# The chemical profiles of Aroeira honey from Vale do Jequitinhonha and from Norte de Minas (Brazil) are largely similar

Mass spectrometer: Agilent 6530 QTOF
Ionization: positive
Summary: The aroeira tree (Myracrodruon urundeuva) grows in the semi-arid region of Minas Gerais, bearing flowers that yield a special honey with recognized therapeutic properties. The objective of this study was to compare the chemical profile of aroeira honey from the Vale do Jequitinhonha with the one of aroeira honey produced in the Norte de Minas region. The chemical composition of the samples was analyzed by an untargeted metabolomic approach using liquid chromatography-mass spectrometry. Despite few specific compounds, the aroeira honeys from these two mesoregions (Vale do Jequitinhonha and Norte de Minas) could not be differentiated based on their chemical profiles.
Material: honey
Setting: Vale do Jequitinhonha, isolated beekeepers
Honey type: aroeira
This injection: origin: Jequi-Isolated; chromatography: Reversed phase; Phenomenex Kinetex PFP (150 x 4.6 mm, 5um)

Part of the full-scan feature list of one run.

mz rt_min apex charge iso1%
143.001 9.20 3.2e3 - -
465.187 9.20 1.8e3 - -
290.092 9.20 1.8e3 - -
277.093 9.20 1.8e3 - -
151.040 9.20 1.6e3 - -
241.104 9.20 1.5e3 - -
443.133 9.20 1.3e3 - -
285.055 9.20 1.2e3 - -
194.116 9.20 1.1e3 - -
543.222 9.21 1.7e3 - -
308.131 9.21 1.5e3 - -
551.252 9.21 1.3e3 - -
201.122 9.21 1.3e3 - -
215.119 9.21 1.1e3 - -
349.179 9.21 1.1e3 - -
196.157 9.22 1.1e3 - -
211.085 9.23 2.4e3 - -
411.198 9.23 2.1e3 - -
167.035 9.23 1.3e3 - -
147.056 9.24 4.7e3 - -
297.240 9.24 2.4e3 - -
114.947 9.24 1.2e3 - -
167.106 9.25 1.7e3 - -
109.068 9.25 2.1e3 - -
304.136 9.25 1.5e3 - -
349.098 9.25 1.4e3 - -
123.079 9.25 1.3e3 - -
259.112 9.25 1.2e3 - -
158.059 9.25 1.2e3 - -
267.113 9.26 2.4e3 - -
257.101 9.26 1.8e3 - -
218.116 9.26 1.2e3 - -
411.162 9.27 3.8e3 1 30
287.104 9.27 3.3e3 - -
319.172 9.27 2.5e3 - -
228.100 9.27 1.7e3 - -
207.092 9.27 1.5e3 - -
483.151 9.27 1.3e3 - -
144.065 9.28 5.6e3 1 19
345.145 9.28 2.5e3 - -
381.142 9.28 2.4e3 - -
513.158 9.28 1.7e3 - -
441.802 9.28 1.7e3 - -
127.073 9.28 1.6e3 - -
123.117 9.28 1.4e3 - -
162.111 9.28 1.2e3 - -
169.076 9.29 4.2e3 - -
331.133 9.29 1.9e3 - -
469.135 9.29 1.2e3 - -
271.085 9.30 4.0e3 1 22
289.162 9.30 3.8e3 - -
336.108 9.30 2.1e3 - -
178.086 9.30 1.3e3 - -
315.101 9.30 1.2e3 - -
255.108 9.30 1.8e3 - -
216.128 9.30 1.5e3 - -
132.080 9.30 1.2e3 - -
360.103 9.30 1.1e3 - -
141.036 9.31 1.3e3 - -
261.131 9.31 1.3e3 - -
347.084 9.31 1.3e3 - -
337.091 9.32 2.3e3 - -
105.067 9.32 1.7e3 - -
389.175 9.33 2.0e3 - -
307.175 9.33 1.8e3 - -
315.154 9.33 1.8e3 - -
289.119 9.33 1.4e3 - -
349.185 9.33 1.2e3 - -
275.139 9.34 1.9e3 - -
245.076 9.34 1.2e3 - -
123.043 9.35 2.8e3 - -
346.087 9.35 1.2e3 - -
439.156 9.35 1.2e3 - -
369.148 9.35 1.2e3 - -
188.105 9.35 1.2e3 - -
217.098 9.36 3.1e3 - -
237.111 9.36 1.6e3 - -
160.074 9.36 1.4e3 - -
171.091 9.36 1.3e3 - -
405.163 9.36 1.2e3 - -
352.109 9.36 1.2e3 - -
399.041 9.36 5.3e3 - -
191.001 9.36 4.3e3 - -
249.024 9.36 3.8e3 1 21
547.200 9.36 3.6e3 1 37
286.201 9.36 3.1e3 - -
421.020 9.36 2.9e3 - -
153.028 9.36 2.9e3 - -
351.130 9.36 2.5e3 - -
483.147 9.36 2.1e3 - -
275.995 9.36 1.8e3 - -
316.974 9.36 1.7e3 - -
244.046 9.36 1.7e3 - -
163.977 9.36 1.6e3 - -
172.060 9.36 1.6e3 - -
313.177 9.36 1.6e3 - -
317.113 9.36 1.6e3 - -
111.044 9.36 1.5e3 - -
279.019 9.36 1.5e3 - -
109.066 9.36 1.4e3 - -
105.043 9.36 1.4e3 - -
358.153 9.36 1.4e3 - -
623.042 9.36 1.4e3 - -
156.080 9.36 1.4e3 - -
327.052 9.36 1.2e3 - -
108.054 9.36 1.2e3 - -
257.040 9.36 1.1e3 - -
265.002 9.37 5.2e3 - -
107.049 9.37 5.0e3 - -
379.099 9.37 4.0e3 1 24
251.014 9.37 3.1e3 - -
329.171 9.37 2.7e3 - -
147.982 9.37 2.5e3 - -
385.051 9.37 2.4e3 - -
263.124 9.37 2.2e3 - -
395.073 9.37 2.1e3 - -
175.005 9.37 2.0e3 - -
427.040 9.37 2.0e3 - -
305.153 9.37 1.7e3 - -
943.993 9.37 1.7e3 - -
374.184 9.37 1.5e3 - -
387.160 9.37 1.4e3 - -
397.091 9.37 1.3e3 - -
136.074 9.37 1.2e3 - -
216.124 9.37 1.2e3 - -
403.156 9.38 2.6e3 - -
161.058 9.38 2.4e3 - -
139.075 9.38 1.6e3 - -
319.135 9.38 1.4e3 - -
300.997 9.38 1.2e3 - -
309.127 9.38 1.2e3 - -
169.079 9.38 1.2e3 - -
463.171 9.39 3.4e3 1 30
399.126 9.39 1.7e3 - -
186.149 9.39 1.4e3 - -
295.166 9.39 1.2e3 - -
375.102 9.39 1.2e3 - -
317.157 9.40 2.0e3 - -
345.150 9.40 1.8e3 - -
265.143 9.40 1.2e3 - -
445.157 9.40 1.1e3 - -
393.297 9.41 3.4e3 - -
371.228 9.41 2.7e3 - -
343.135 9.41 2.4e3 - -
283.163 9.41 1.5e3 - -
151.074 9.41 1.4e3 - -
388.255 9.41 1.7e3 - -
183.091 9.42 1.9e3 - -
315.148 9.42 1.8e3 - -
279.158 9.42 1.6e3 - -
313.119 9.42 1.5e3 - -
465.177 9.42 1.2e3 - -
144.102 9.43 1.3e3 - -
139.074 9.43 1.3e3 - -
265.101 9.43 1.3e3 - -
217.105 9.44 1.4e3 - -
283.172 9.44 1.3e3 - -
367.130 9.44 1.2e3 - -
242.115 9.44 1.1e3 - -
270.087 9.45 1.5e3 - -
311.170 9.45 1.2e3 - -
215.125 9.46 5.1e3 - -
290.102 9.46 1.6e3 - -
267.116 9.46 1.4e3 - -
197.010 9.46 1.3e3 - -
257.131 9.46 1.5e3 - -
197.012 9.47 1.4e3 - -
407.184 9.48 2.7e3 - -
265.020 9.48 1.7e3 - -
267.062 9.48 1.5e3 - -
425.160 9.49 2.1e3 - -
411.158 9.49 1.5e3 - -
166.084 9.49 1.2e3 - -
149.096 9.50 1.5e3 - -
207.137 9.50 1.4e3 - -
267.120 9.51 1.9e3 - -
158.059 9.51 1.8e3 - -
302.133 9.52 4.9e3 - -
242.153 9.52 2.2e3 - -
148.039 9.52 2.1e3 - -
307.081 9.52 1.8e3 - -
160.075 9.52 1.3e3 - -
337.088 9.52 4.1e3 - -
188.069 9.52 3.7e3 - -
242.150 9.52 2.0e3 - -
128.069 9.53 3.0e3 - -
476.181 9.53 3.0e3 - -
200.163 9.53 1.9e3 - -
216.979 9.53 1.5e3 - -
403.150 9.53 1.2e3 - -
347.123 9.54 3.2e3 - -
110.975 9.54 3.1e3 - -
232.095 9.54 1.7e3 - -
239.082 9.54 1.6e3 - -
313.118 9.54 1.5e3 - -
349.180 9.54 1.4e3 - -
152.070 9.55 4.0e3 - -
473.192 9.55 3.2e3 1 37
243.112 9.55 1.7e3 - -
162.054 9.55 1.4e3 - -
265.024 9.55 1.3e3 - -
109.065 9.56 4.3e3 - -
240.139 9.56 2.2e3 - -
347.085 9.56 1.9e3 - -
121.097 9.56 1.2e3 - -
240.137 9.57 2.5e3 - -
315.159 9.57 2.2e3 - -
123.097 9.57 2.2e3 - -
348.128 9.57 1.7e3 - -
279.158 9.57 1.6e3 - -
421.174 9.57 1.6e3 - -
126.967 9.57 1.3e3 - -
150.026 9.57 5.4e3 - -
120.044 9.57 3.4e3 - -
315.154 9.57 2.8e3 - -
297.237 9.57 2.4e3 - -
273.121 9.57 2.3e3 - -
179.069 9.57 2.1e3 - -
265.133 9.57 2.0e3 - -
389.177 9.57 1.9e3 - -
172.039 9.57 1.5e3 - -
273.182 9.57 1.5e3 - -
116.050 9.57 1.4e3 - -
313.173 9.57 1.2e3 - -
223.092 9.57 1.2e3 - -
329.171 9.58 2.5e3 - -
161.059 9.58 2.3e3 - -
335.101 9.58 1.5e3 - -
126.947 9.58 1.2e3 - -
371.313 9.58 1.2e3 - -
124.037 9.58 1.1e3 - -
192.138 9.59 1.3e3 - -
261.124 9.59 1.3e3 - -
120.906 9.59 1.3e3 - -
345.146 9.59 1.2e3 - -
309.125 9.60 3.5e3 - -
394.141 9.60 2.1e3 1 32
276.159 9.60 2.0e3 - -
195.088 9.60 1.9e3 - -
360.133 9.60 1.6e3 - -
117.056 9.60 1.5e3 - -
310.126 9.60 1.3e3 - -
319.172 9.61 3.0e3 - -
132.080 9.61 2.9e3 - -
377.125 9.61 1.6e3 - -
349.095 9.61 1.6e3 - -
152.982 9.61 1.5e3 - -
160.091 9.61 1.3e3 - -
373.178 9.61 1.2e3 - -
260.091 9.62 4.2e3 - -
230.012 9.62 1.7e3 - -
143.072 9.62 1.5e3 - -
135.079 9.62 1.5e3 - -
360.127 9.62 1.1e3 - -
345.150 9.63 1.8e3 - -
132.045 9.63 1.4e3 - -
427.181 9.63 1.2e3 - -
410.182 9.63 1.2e3 - -
121.101 9.63 1.2e3 - -
128.049 9.63 2.5e3 - -
249.109 9.63 1.7e3 - -
214.179 9.63 1.3e3 - -
118.064 9.63 1.3e3 - -
350.112 9.63 1.3e3 - -
339.141 9.63 1.2e3 - -
289.161 9.64 4.5e3 1 23
409.182 9.64 2.6e3 - -
199.122 9.65 4.9e3 - -
307.115 9.65 2.0e3 - -
337.092 9.65 1.7e3 - -
293.100 9.65 1.6e3 - -
336.109 9.65 1.3e3 - -
334.221 9.66 3.0e3 - -
413.075 9.66 1.3e3 - -
209.077 9.66 1.1e3 - -
122.067 9.67 2.4e3 - -
161.063 9.67 1.8e3 - -
276.178 9.67 1.8e3 - -
166.085 9.67 1.8e3 - -
122.967 9.67 1.1e3 - -
267.113 9.68 4.4e3 - -
155.106 9.68 1.1e3 - -
137.095 9.68 2.5e3 - -
345.096 9.68 2.2e3 - -
245.130 9.68 1.6e3 - -
154.064 9.68 1.4e3 - -
263.121 9.68 1.3e3 - -
195.065 9.69 5.3e3 - -
317.155 9.69 1.6e3 - -
315.143 9.70 2.6e3 - -
315.104 9.70 1.9e3 - -
170.117 9.70 1.7e3 - -
389.175 9.70 1.4e3 - -
263.118 9.71 1.7e3 - -
168.067 9.71 1.2e3 - -
115.053 9.72 2.0e3 - -
367.128 9.72 2.0e3 1 40
167.066 9.72 1.4e3 - -
142.063 9.73 1.5e3 - -
273.095 9.73 1.3e3 - -
149.057 9.73 2.3e3 - -
261.128 9.73 1.5e3 - -
331.128 9.74 3.6e3 - -
123.043 9.74 3.0e3 - -
345.151 9.74 2.4e3 - -
287.136 9.74 2.2e3 - -
271.086 9.74 2.0e3 - -
349.138 9.74 1.5e3 - -
123.099 9.75 2.3e3 - -
211.089 9.75 1.3e3 - -
399.127 9.75 1.2e3 - -
513.156 9.76 4.8e3 1 31
377.120 9.76 2.2e3 - -
242.151 9.76 1.3e3 - -
305.138 9.77 2.7e3 - -
211.129 9.77 2.3e3 - -
171.054 9.77 2.1e3 - -
265.141 9.77 1.9e3 - -
407.179 9.77 1.3e3 - -
111.081 9.77 1.1e3 - -
447.171 9.78 1.4e3 - -
533.219 9.78 1.4e3 - -
359.156 9.78 1.2e3 - -
253.103 9.79 3.2e3 - -
315.147 9.79 1.5e3 - -
273.091 9.79 1.4e3 - -
170.996 9.79 1.1e3 - -
432.280 9.79 2.2e3 - -
415.256 9.79 2.1e3 1 36
186.146 9.79 1.2e3 - -
307.050 9.79 1.1e3 - -
244.113 9.80 2.8e3 - -
333.150 9.80 2.1e3 - -
293.100 9.81 3.8e3 - -
225.102 9.81 2.9e3 - -
309.159 9.81 1.7e3 - -
229.095 9.82 5.1e3 - -
167.032 9.82 1.6e3 - -
215.121 9.82 1.6e3 - -
167.068 9.82 1.4e3 - -
105.031 9.82 1.3e3 - -
348.101 9.82 1.3e3 - -
134.892 9.82 1.2e3 - -
162.111 9.82 1.1e3 - -
213.101 9.83 3.8e3 - -
381.117 9.83 3.7e3 - -
237.104 9.83 2.5e3 - -
349.096 9.83 2.1e3 - -
109.027 9.83 2.0e3 - -
347.082 9.83 1.9e3 - -
137.095 9.83 1.2e3 - -
297.127 9.84 1.3e3 - -
121.028 9.84 2.5e3 - -
265.021 9.84 1.4e3 - -
221.114 9.84 1.3e3 - -
107.050 9.84 1.2e3 - -
255.267 9.84 1.1e3 - -
269.090 9.85 3.5e3 - -
357.151 9.85 2.0e3 - -
493.196 9.85 2.0e3 1 52
112.955 9.85 1.4e3 - -
273.121 9.86 5.1e3 1 27
128.068 9.86 2.5e3 - -
116.930 9.86 1.3e3 - -
379.098 9.86 1.2e3 - -
359.164 9.86 1.1e3 - -
227.117 9.87 2.5e3 - -
419.188 9.87 2.1e3 - -
285.159 9.87 2.1e3 - -
451.212 9.87 1.8e3 - -
336.107 9.87 1.6e3 - -
293.127 9.87 1.5e3 - -
323.105 9.87 1.2e3 - -
434.171 9.88 1.8e3 - -
161.063 9.88 1.4e3 - -
136.110 9.88 1.3e3 - -
239.085 9.88 1.1e3 - -
335.102 9.89 2.2e3 - -
361.114 9.89 1.7e3 - -
204.137 9.89 1.1e3 - -
135.079 9.90 1.3e3 - -
133.063 9.90 1.2e3 - -
250.142 9.90 1.2e3 - -
125.059 9.90 1.2e3 - -
123.079 9.90 1.5e3 - -
126.966 9.90 1.3e3 - -
372.224 9.90 1.2e3 - -
137.962 9.90 1.2e3 - -
145.099 9.91 2.3e3 - -
172.038 9.91 2.2e3 - -
533.221 9.91 1.2e3 - -
131.084 9.92 4.9e3 - -
191.105 9.92 4.2e3 1 21
227.121 9.92 2.4e3 - -
265.072 9.92 2.0e3 - -
201.120 9.92 1.5e3 - -
271.088 9.92 1.3e3 - -
119.085 9.92 1.1e3 - -
135.043 9.93 4.2e3 - -
307.113 9.93 3.6e3 - -
